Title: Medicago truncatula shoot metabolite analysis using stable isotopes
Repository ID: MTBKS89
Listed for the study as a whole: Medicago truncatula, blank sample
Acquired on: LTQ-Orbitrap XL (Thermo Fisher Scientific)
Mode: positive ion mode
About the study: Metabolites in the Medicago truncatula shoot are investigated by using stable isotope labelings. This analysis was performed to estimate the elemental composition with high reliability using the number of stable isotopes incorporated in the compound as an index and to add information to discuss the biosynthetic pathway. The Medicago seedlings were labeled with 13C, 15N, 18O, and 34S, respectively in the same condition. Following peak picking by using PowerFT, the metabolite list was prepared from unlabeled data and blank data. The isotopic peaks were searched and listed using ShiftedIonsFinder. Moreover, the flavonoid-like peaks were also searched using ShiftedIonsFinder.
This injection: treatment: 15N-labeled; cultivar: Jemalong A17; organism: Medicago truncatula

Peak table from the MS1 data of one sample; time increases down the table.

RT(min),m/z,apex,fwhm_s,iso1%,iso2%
44.82,311.056,1.4e5,14,17,-
44.82,740.545,1.3e5,435,-,-
44.85,551.505,3.2e5,462,-,-
44.96,969.544,5.1e5,14,56,19
44.96,757.415,1.4e5,12,38,-
45.05,552.508,1.3e5,427,-,-
45.08,578.524,1.4e5,406,-,-
45.13,845.504,1.5e5,22,49,15
45.13,744.556,1.4e5,517,-,-
45.13,528.412,1.2e5,12,29,-
45.19,861.499,1.3e5,17,50,15
45.19,856.544,1.1e5,20,53,18
45.22,568.459,3.3e5,12,33,-
45.33,484.386,1.5e5,12,25,-
45.39,295.227,1.5e5,11,19,-
45.39,235.170,1.2e5,14,19,-
45.45,297.076,1.8e5,12,20,-
45.45,440.359,1.3e5,11,22,-
45.48,296.259,1.3e5,12,16,-
45.51,488.272,3.2e5,56,62,-
45.54,615.491,2.5e5,49,-,-
45.57,758.531,1.5e5,49,27,-
45.60,396.333,1.4e5,11,16,-
45.75,784.573,4.1e5,478,-,-
45.75,711.498,2.0e5,549,-,-
45.81,601.427,1.7e5,85,48,10
45.84,698.485,2.0e5,364,22,-
45.86,577.520,3.6e5,445,-,-
45.86,309.222,1.2e5,12,23,-
45.98,520.341,2.7e5,27,-,-
46.01,697.482,4.6e5,362,-,-
46.01,521.338,3.8e5,27,29,4
46.01,673.482,2.6e5,365,-,-
46.01,714.508,1.5e5,306,-,-
46.09,843.488,4.1e5,20,48,12
46.09,327.233,2.6e5,14,23,-
46.09,838.533,1.7e5,19,57,16
46.23,599.505,1.2e5,610,-,-
46.43,842.564,1.4e5,14,48,-
46.49,327.232,1.5e5,14,-,-
